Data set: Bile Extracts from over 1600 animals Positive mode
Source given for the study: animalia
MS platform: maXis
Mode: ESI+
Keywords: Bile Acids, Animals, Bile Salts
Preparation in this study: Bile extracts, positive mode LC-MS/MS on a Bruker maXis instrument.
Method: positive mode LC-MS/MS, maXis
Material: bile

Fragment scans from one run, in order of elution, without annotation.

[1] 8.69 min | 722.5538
ABUNDANT: 184.073; 542.489; 722.554
LESS ABUNDANT: 666.479
LOW ABUNDANCE: 124.997; 146.981; 164.995; 185.074; 280.256; 502.501; 543.495; 577.521; 666.401; 667.484

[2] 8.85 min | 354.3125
ABUNDANT: 184.072; 354.314
LESS ABUNDANT: 264.268
LOW ABUNDANCE: 95.078; 98.974; 125.003; 144.075; 156.080; 184.211; 185.076; 236.068; 241.049; 264.230; 265.277

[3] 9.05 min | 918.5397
ABUNDANT: 146.983; 599.503; 723.492; 782.570; 783.570
LESS ABUNDANT: 577.515; 578.538; 600.507; 601.512; 612.547; 724.501; 725.533; 780.540; 784.561

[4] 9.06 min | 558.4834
ABUNDANT: 558.478
LOW ABUNDANCE: 177.067; 216.917; 256.263; 270.139; 282.295; 300.291; 494.295; 538.482; 556.468

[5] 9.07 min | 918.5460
ABUNDANT: 146.982; 599.506; 723.498; 782.571; 783.569
LESS ABUNDANT: 577.516; 600.474; 600.507; 724.478; 725.482; 725.551; 726.492; 783.472; 784.579

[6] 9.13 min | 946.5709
ABUNDANT: 146.982; 751.529; 782.568; 810.594; 811.602
LESS ABUNDANT: 605.551; 627.527; 628.540; 697.441; 725.512; 752.525; 808.581; 809.585; 810.442

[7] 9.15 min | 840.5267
ABUNDANT: 146.981; 782.572; 783.575
LESS ABUNDANT: 184.070; 577.518; 599.505; 600.511; 723.492; 724.499; 782.506; 784.569
LOW ABUNDANCE: 164.994; 837.598; 838.583

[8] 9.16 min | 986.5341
ABUNDANT: 146.981; 782.566; 783.574
LESS ABUNDANT: 184.075; 599.498; 723.487; 725.541; 782.498; 784.569
LOW ABUNDANCE: 467.232; 599.464; 600.498; 724.502; 810.594

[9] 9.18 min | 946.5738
ABUNDANT: 146.981; 627.527; 751.534; 810.604; 811.606
LESS ABUNDANT: 628.544; 723.477; 723.518; 749.520; 752.539; 753.534; 754.548; 782.514; 782.569

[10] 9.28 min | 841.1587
ABUNDANT: 841.159
LESS ABUNDANT: 146.982; 184.072; 723.494; 782.563
LOW ABUNDANCE: 226.944; 599.437; 599.490; 600.499; 724.454; 725.505; 783.555; 784.585; 838.625

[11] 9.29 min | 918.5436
ABUNDANT: 146.980; 599.498; 723.496; 782.566; 783.575
LESS ABUNDANT: 226.953; 577.525; 600.524; 697.438; 723.441; 724.495; 784.591; 915.197
LOW ABUNDANCE: 599.449

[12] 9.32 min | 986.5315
ABUNDANT: 146.982; 782.570; 783.563
LESS ABUNDANT: 577.517; 599.494; 600.516; 723.492; 724.492; 784.478; 784.580; 810.601
LOW ABUNDANCE: 751.512; 783.368; 784.343

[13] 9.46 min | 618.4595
ABUNDANT: 560.499; 561.506
LESS ABUNDANT: 477.988; 494.270; 539.995; 557.969; 558.033; 560.427
LOW ABUNDANCE: 226.942; 331.954; 455.938; 455.996; 477.953; 562.502

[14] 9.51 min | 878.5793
ABUNDANT: 146.983; 627.535; 751.525; 810.599; 811.600
LESS ABUNDANT: 164.991; 216.921; 226.957; 605.556; 749.509; 752.523; 808.575; 809.589; 810.474

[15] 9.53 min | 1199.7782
ABUNDANT: 1199.780
LOW ABUNDANCE: 146.980; 299.013; 563.215; 723.496; 729.301; 783.569; 810.600; 811.596; 921.576; 1197.605; 1197.755

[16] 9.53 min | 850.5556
ABUNDANT: 146.980; 599.499; 723.490; 782.563; 783.576
LESS ABUNDANT: 184.071; 239.237; 577.527; 578.496; 600.496; 601.480; 724.423; 724.510; 784.569

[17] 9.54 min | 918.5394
ABUNDANT: 146.982; 782.563; 783.570
LESS ABUNDANT: 599.500; 600.506; 723.438; 723.494; 724.503; 725.486; 784.514; 784.586; 915.174; 916.173
LOW ABUNDANCE: 577.488

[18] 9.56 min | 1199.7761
ABUNDANT: 1199.783
LESS ABUNDANT: 782.558
LOW ABUNDANCE: 184.074; 362.928; 412.845; 723.496; 756.557; 779.512; 783.579; 803.568; 808.566; 810.614; 811.588; 1197.740

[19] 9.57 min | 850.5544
ABUNDANT: 146.982; 599.499; 723.495; 782.571; 783.568
LESS ABUNDANT: 577.519; 578.512; 600.501; 724.499; 725.510; 784.570
LOW ABUNDANCE: 601.507; 784.482; 794.623

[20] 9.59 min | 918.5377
ABUNDANT: 146.982; 599.496; 723.495; 782.566
LESS ABUNDANT: 164.993; 577.516; 600.506; 601.514; 723.429; 724.496; 725.488; 783.567; 784.482; 784.586

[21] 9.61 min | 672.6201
ABUNDANT: 672.622
LOW ABUNDANCE: 135.004; 153.048; 157.075; 215.185; 216.915; 226.952; 264.264; 270.969; 539.408; 585.520; 606.552; 613.474; 670.548

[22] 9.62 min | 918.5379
ABUNDANT: 146.980; 599.503; 723.483; 782.561; 783.557
LESS ABUNDANT: 146.959; 577.511; 578.521; 600.507; 724.505; 782.408; 782.450; 784.487; 784.574

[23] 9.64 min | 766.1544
ABUNDANT: 184.073; 766.160
LESS ABUNDANT: 146.982; 185.075
LOW ABUNDANCE: 164.013; 186.076; 218.918; 226.949; 494.280; 585.480; 599.509; 621.469; 639.496; 709.453

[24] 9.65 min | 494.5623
ABUNDANT: 494.558
LOW ABUNDANCE: 134.999; 270.317; 281.182; 336.806

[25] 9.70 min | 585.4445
ABUNDANT: 585.443
LESS ABUNDANT: 529.400; 530.392
LOW ABUNDANCE: 158.964; 176.054; 176.981; 583.354

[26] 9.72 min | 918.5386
ABUNDANT: 146.981; 599.501; 782.565; 783.572; 784.582; 915.178; 916.181
LESS ABUNDANT: 577.523; 723.452; 723.489; 724.500; 783.517; 915.122; 916.110

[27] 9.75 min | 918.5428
ABUNDANT: 146.983; 599.501; 723.488; 724.496; 782.574; 783.575; 915.172; 916.179
LESS ABUNDANT: 577.517; 600.506; 725.492; 784.464; 784.525; 784.577

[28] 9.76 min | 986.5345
ABUNDANT: 146.983; 782.564; 783.572
LESS ABUNDANT: 577.518; 599.497; 600.499; 723.492; 724.501; 784.490; 784.581
LOW ABUNDANCE: 226.954; 578.529; 697.472; 810.596

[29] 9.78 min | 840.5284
ABUNDANT: 146.981; 226.949; 599.485; 782.569; 783.573
LESS ABUNDANT: 184.076; 216.917; 430.900; 600.489; 723.479; 782.494
LOW ABUNDANCE: 362.899; 362.936; 784.572

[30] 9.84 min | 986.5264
ABUNDANT: 146.982; 723.499; 782.562; 783.564
LESS ABUNDANT: 216.929; 599.495; 724.497; 784.552; 784.584
LOW ABUNDANCE: 226.923; 599.420; 723.364; 778.529; 780.560

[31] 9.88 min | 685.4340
ABUNDANT: 685.435

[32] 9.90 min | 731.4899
ABUNDANT: 184.072; 686.440; 687.440
LESS ABUNDANT: 688.448
LOW ABUNDANCE: 185.076; 551.331; 665.512; 685.427; 686.284; 688.367; 689.452; 690.438; 704.448; 705.453

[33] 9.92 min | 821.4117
ABUNDANT: 685.438; 686.434
LESS ABUNDANT: 146.984; 158.964; 687.440
LOW ABUNDANCE: 157.088; 226.948; 573.485; 615.490; 685.283; 686.339; 697.461; 756.540; 757.556

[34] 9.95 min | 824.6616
ABUNDANT: 824.663
LESS ABUNDANT: 146.986
LOW ABUNDANCE: 226.946; 551.509; 588.524; 589.518; 640.606; 644.585; 685.432; 686.440; 687.416; 697.458; 756.559; 757.558

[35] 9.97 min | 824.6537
ABUNDANT: 824.654
LESS ABUNDANT: 146.982
LOW ABUNDANCE: 158.966; 226.950; 551.507; 573.486; 574.490; 588.543; 589.541; 685.438; 686.429; 697.474; 756.535; 757.564

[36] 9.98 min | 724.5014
ABUNDANT: 588.528; 685.431; 686.438
LESS ABUNDANT: 589.535
LOW ABUNDANCE: 543.484; 588.347; 588.430; 590.487; 590.535; 686.276; 687.448

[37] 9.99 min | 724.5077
ABUNDANT: 588.527; 685.434; 686.433
LESS ABUNDANT: 589.533
LOW ABUNDANCE: 496.224; 542.473; 590.480; 590.540; 607.395; 685.273; 686.248; 687.432; 703.443

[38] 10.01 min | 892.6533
ABUNDANT: 264.057; 824.658; 825.659
LESS ABUNDANT: 146.984; 226.945; 697.479; 756.485; 756.553; 757.548; 826.662
LOW ABUNDANCE: 616.480; 782.547; 824.411; 826.609

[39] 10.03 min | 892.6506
ABUNDANT: 824.657; 825.667
LESS ABUNDANT: 146.982; 216.915; 226.949; 264.056; 697.481; 756.551; 822.597; 822.656; 823.632; 824.561; 825.588; 826.660

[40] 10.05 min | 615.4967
ABUNDANT: 615.488
LESS ABUNDANT: 216.925; 226.950; 264.277; 282.275; 313.251; 510.290
LOW ABUNDANCE: 104.102; 158.971; 218.924; 314.289; 379.267; 596.532; 612.541

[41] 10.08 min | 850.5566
ABUNDANT: 146.983; 599.494; 723.482; 782.571; 783.566; 848.656
LESS ABUNDANT: 577.518; 578.525; 600.504; 724.502; 848.590
LOW ABUNDANCE: 601.525; 724.422; 783.467

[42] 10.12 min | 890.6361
ABUNDANT: 822.639; 823.649
LESS ABUNDANT: 216.918; 226.950; 264.061; 824.652
LOW ABUNDANCE: 135.002; 146.980; 756.537; 757.533; 824.558; 825.620; 825.668; 844.610

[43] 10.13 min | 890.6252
ABUNDANT: 822.643; 823.628
LESS ABUNDANT: 146.981; 264.062; 822.496; 824.642
LOW ABUNDANCE: 158.962; 226.950; 573.490; 697.471; 756.543; 823.516; 825.644; 825.677

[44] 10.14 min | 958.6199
ABUNDANT: 822.639; 823.643
LESS ABUNDANT: 226.950; 756.560; 824.645
LOW ABUNDANCE: 134.993; 146.981; 158.965; 270.973; 756.509; 783.574; 824.523; 825.616; 825.655

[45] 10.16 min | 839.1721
ABUNDANT: 146.981; 226.950; 839.177
LESS ABUNDANT: 158.964; 355.072; 362.922; 430.913; 599.491; 723.490; 724.498; 782.525; 782.570; 783.566
LOW ABUNDANCE: 577.500

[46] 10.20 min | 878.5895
ABUNDANT: 146.981; 627.532; 810.594; 811.605
LESS ABUNDANT: 226.950; 270.983; 751.509; 752.547; 806.596; 806.649; 807.636; 808.624; 810.523; 822.622

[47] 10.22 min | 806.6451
ABUNDANT: 806.646
LESS ABUNDANT: 146.980; 184.072; 627.533
LOW ABUNDANCE: 264.269; 265.248; 603.511; 605.549; 623.504; 667.534; 747.494; 749.497; 751.520; 752.524

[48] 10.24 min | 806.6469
ABUNDANT: 806.650
LESS ABUNDANT: 146.982; 184.072
LOW ABUNDANCE: 226.950; 264.270; 605.553; 623.505; 624.495; 625.511; 627.487; 627.536; 667.530; 668.511; 751.520

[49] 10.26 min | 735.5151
ABUNDANT: 184.072; 667.528; 668.532
LOW ABUNDANCE: 184.009; 185.076; 200.951; 226.957; 270.980; 329.228; 349.213; 602.533; 668.423; 669.533; 691.518

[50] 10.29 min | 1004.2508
ABUNDANT: 1004.250
LESS ABUNDANT: 226.951
LOW ABUNDANCE: 158.961; 225.035; 299.065; 355.066; 356.064; 357.066; 359.025; 373.091; 782.570; 806.653; 807.642; 810.601

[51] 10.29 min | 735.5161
ABUNDANT: 184.073; 667.522; 668.532
LESS ABUNDANT: 667.426
LOW ABUNDANCE: 185.074; 200.954; 226.946; 270.981; 329.231; 465.889; 602.549; 668.397; 669.531; 691.535

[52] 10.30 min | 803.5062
ABUNDANT: 184.074; 667.520
LESS ABUNDANT: 668.524
LOW ABUNDANCE: 146.982; 158.964; 226.956; 270.978; 619.413; 619.479; 621.501; 667.334; 668.383; 669.474; 669.531

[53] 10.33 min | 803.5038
ABUNDANT: 184.072; 667.523; 668.521
LESS ABUNDANT: 146.982; 226.950; 669.513
LOW ABUNDANCE: 313.269; 327.222; 524.981; 619.480; 620.477; 667.386; 669.377; 745.480

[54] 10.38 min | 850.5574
ABUNDANT: 146.982; 599.499; 723.486; 782.570; 783.576
LESS ABUNDANT: 164.992; 577.521; 600.501; 724.495; 784.571
LOW ABUNDANCE: 578.512; 784.482; 785.534; 848.660

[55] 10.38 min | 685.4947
ABUNDANT: 359.028; 617.507
LESS ABUNDANT: 167.057; 225.047; 239.095; 355.071; 360.014; 419.002; 429.081; 618.516
LOW ABUNDANCE: 299.059; 361.027; 619.526; 682.565

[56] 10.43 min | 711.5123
ABUNDANT: 643.525; 644.525
LESS ABUNDANT: 226.950; 645.513
LOW ABUNDANCE: 137.017; 176.058; 216.923; 392.872; 436.987; 573.438; 643.340; 643.406; 644.376; 645.552

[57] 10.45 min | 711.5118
ABUNDANT: 643.531; 644.532
LESS ABUNDANT: 643.447
LOW ABUNDANCE: 175.034; 226.954; 510.255; 510.283; 643.384; 645.533; 709.185; 709.573

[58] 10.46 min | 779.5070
ABUNDANT: 146.981; 599.502; 643.524; 723.488
LESS ABUNDANT: 184.070; 467.242; 577.521; 643.464; 644.523; 723.432; 724.492
LOW ABUNDANCE: 578.516; 600.501; 645.537

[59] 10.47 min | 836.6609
ABUNDANT: 836.659
LESS ABUNDANT: 146.981; 216.918; 226.953; 362.932
LOW ABUNDANCE: 135.003; 184.072; 203.050; 294.936; 430.933; 494.241; 494.284; 709.465; 782.542

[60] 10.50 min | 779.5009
ABUNDANT: 146.982; 577.512; 599.500; 643.521
LESS ABUNDANT: 184.073; 600.508; 644.527; 723.414; 723.495; 724.484
LOW ABUNDANCE: 578.516; 595.466; 599.391; 645.523

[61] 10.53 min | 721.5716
ABUNDANT: 353.230; 721.570
LESS ABUNDANT: 226.953; 335.217; 354.232; 719.541
LOW ABUNDANCE: 176.059; 184.070; 270.963; 312.987; 354.203; 355.237; 430.913; 651.510

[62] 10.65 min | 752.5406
ABUNDANT: 616.564; 617.560
LESS ABUNDANT: 146.981; 184.070; 709.385; 711.386
LOW ABUNDANCE: 551.513; 573.475; 618.570; 686.622; 709.259; 710.327; 710.374; 712.380

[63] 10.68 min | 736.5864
ABUNDANT: 184.073; 668.598; 669.593
LESS ABUNDANT: 670.584
LOW ABUNDANCE: 125.001; 149.132; 185.081; 216.931; 226.925; 270.979; 668.438; 668.733; 671.594; 734.561

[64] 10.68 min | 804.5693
ABUNDANT: 668.596; 669.598
LESS ABUNDANT: 146.983; 184.071; 670.597
LOW ABUNDANCE: 135.007; 146.959; 226.951; 621.481; 623.483; 625.522; 668.394; 668.454; 669.413

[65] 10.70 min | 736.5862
ABUNDANT: 668.591; 669.600
LESS ABUNDANT: 184.072
LOW ABUNDANCE: 135.001; 185.074; 667.530; 668.011; 669.461; 670.414; 670.470; 670.547; 670.603

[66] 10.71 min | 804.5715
ABUNDANT: 668.595; 669.599
LESS ABUNDANT: 670.607
LOW ABUNDANCE: 146.979; 184.071; 185.076; 226.954; 313.276; 603.533; 619.478; 668.429; 669.423; 669.465; 670.532

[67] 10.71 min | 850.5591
ABUNDANT: 146.981; 599.502; 723.506; 782.569; 783.571
LESS ABUNDANT: 226.952; 577.516; 600.500; 724.502; 725.504; 782.466; 784.573
LOW ABUNDANCE: 578.530; 601.503

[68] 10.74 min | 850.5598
ABUNDANT: 146.983; 226.952; 599.503; 723.496; 724.497; 782.565; 783.572
LESS ABUNDANT: 158.962; 577.521; 578.527; 600.501; 723.448; 783.503; 784.591

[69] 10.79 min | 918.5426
ABUNDANT: 146.980; 599.500; 723.490; 782.569; 783.560; 852.688; 853.693
LESS ABUNDANT: 226.949; 577.512; 599.460; 724.495; 785.582; 854.695; 916.208

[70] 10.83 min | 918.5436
ABUNDANT: 146.979; 599.498; 723.496; 782.564; 783.577; 852.688
LESS ABUNDANT: 226.951; 577.518; 600.501; 723.429; 724.490; 784.556; 850.668; 853.691

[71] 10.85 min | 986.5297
ABUNDANT: 782.565; 783.572; 852.680
LESS ABUNDANT: 146.980; 226.950; 599.458; 599.497; 723.476; 725.514; 784.569; 850.546; 850.665; 853.695
LOW ABUNDANCE: 851.679

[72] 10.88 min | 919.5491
ABUNDANT: 146.981; 599.500; 723.488; 782.566; 783.566; 850.691; 851.693; 852.687
LESS ABUNDANT: 577.523; 600.468; 600.504; 725.525; 784.568; 853.687

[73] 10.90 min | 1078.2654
ABUNDANT: 1078.273
LESS ABUNDANT: 355.076; 810.580
LOW ABUNDANCE: 226.950; 270.982; 355.051; 357.065; 359.041; 360.029; 371.103; 372.105; 782.570; 808.494; 808.595

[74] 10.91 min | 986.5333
ABUNDANT: 146.982; 782.563; 783.573; 850.673; 851.670
LESS ABUNDANT: 226.948; 599.467; 599.510; 723.479; 782.462; 784.554; 850.586; 852.671; 852.703

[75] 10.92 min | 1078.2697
ABUNDANT: 1078.263
LESS ABUNDANT: 355.063; 810.602
LOW ABUNDANCE: 146.986; 356.067; 357.071; 361.031; 371.093; 372.104; 429.103; 782.494; 782.572; 808.584; 811.563

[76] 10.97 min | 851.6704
ABUNDANT: 146.980; 599.496; 723.499; 782.561; 783.576; 851.674
LESS ABUNDANT: 226.951; 577.524; 600.510; 724.493; 784.569
LOW ABUNDANCE: 158.964; 578.490; 578.522

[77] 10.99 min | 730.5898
ABUNDANT: 184.071; 662.599; 663.607
LESS ABUNDANT: 226.951; 662.519
LOW ABUNDANCE: 135.004; 158.957; 184.019; 185.076; 660.576; 661.554; 661.590; 664.614; 686.401

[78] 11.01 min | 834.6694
ABUNDANT: 226.951; 834.677
LESS ABUNDANT: 146.984; 158.961; 494.296
LOW ABUNDANCE: 184.064; 294.930; 362.906; 362.932; 430.903; 494.227; 563.506; 649.516; 768.512

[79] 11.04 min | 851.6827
ABUNDANT: 146.981; 599.505; 723.490; 782.570; 783.575; 851.685
LESS ABUNDANT: 226.953; 577.516; 578.512; 600.497; 724.497; 782.442; 784.528; 784.591

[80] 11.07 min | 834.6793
ABUNDANT: 226.947; 834.678
LESS ABUNDANT: 146.981; 158.961
LOW ABUNDANCE: 135.007; 162.996; 270.962; 294.909; 362.919; 430.839; 430.909; 494.270; 630.266; 653.556

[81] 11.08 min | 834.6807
ABUNDANT: 226.951; 834.677
LESS ABUNDANT: 158.958
LOW ABUNDANCE: 146.976; 184.072; 270.974; 294.944; 362.925; 494.279; 498.920; 585.485; 630.586; 649.516; 654.557

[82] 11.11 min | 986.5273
ABUNDANT: 226.950; 723.498; 782.564; 783.566; 850.676; 851.667
LESS ABUNDANT: 146.982; 158.966; 599.497; 646.266; 723.460; 784.577; 850.586; 851.578

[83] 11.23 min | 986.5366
ABUNDANT: 146.980; 226.952; 723.495; 782.569; 783.564
LESS ABUNDANT: 599.495; 600.504; 723.442; 724.499; 784.572; 850.563; 850.643; 850.679; 851.646

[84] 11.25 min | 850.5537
ABUNDANT: 146.981; 599.501; 723.494; 782.568; 783.569
LESS ABUNDANT: 577.515; 578.526; 600.500; 724.493; 783.472; 784.583
LOW ABUNDANCE: 216.928; 577.457; 725.482

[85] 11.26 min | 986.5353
ABUNDANT: 146.980; 782.568; 783.568
LESS ABUNDANT: 226.948; 599.467; 599.502; 723.496; 724.492; 782.461; 784.585; 850.671
LOW ABUNDANCE: 577.517; 851.682; 852.638

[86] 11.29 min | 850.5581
ABUNDANT: 146.982; 599.503; 723.489; 782.563; 783.570
LESS ABUNDANT: 577.520; 578.525; 600.499; 724.499; 783.482; 784.561
LOW ABUNDANCE: 723.388; 783.439; 784.489

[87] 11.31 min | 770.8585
ABUNDANT: 226.950
LESS ABUNDANT: 146.982; 158.965; 184.076; 362.928
LOW ABUNDANCE: 162.048; 226.858; 226.902; 227.957; 294.937; 362.886; 430.903; 605.545; 767.619

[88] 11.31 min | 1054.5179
ABUNDANT: 782.565; 783.569
LESS ABUNDANT: 146.981; 226.923; 226.949; 430.912; 599.496; 723.469; 724.485; 784.594; 850.541; 850.680
LOW ABUNDANCE: 270.987; 778.521

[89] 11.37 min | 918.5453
ABUNDANT: 146.982; 599.501; 723.500; 782.568
LESS ABUNDANT: 226.954; 577.519; 600.499; 724.492; 782.461; 783.575; 784.578
LOW ABUNDANCE: 578.491; 725.526; 782.394

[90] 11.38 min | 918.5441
ABUNDANT: 146.981; 599.502; 723.487; 724.497; 782.565; 783.570
LESS ABUNDANT: 226.950; 270.976; 577.527; 578.513; 600.499; 725.495; 784.588; 850.693

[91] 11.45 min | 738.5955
ABUNDANT: 670.610; 671.614
LESS ABUNDANT: 184.072
LOW ABUNDANCE: 185.072; 226.945; 270.979; 670.322; 670.417; 671.501; 672.432; 672.475; 672.536; 672.617; 673.607
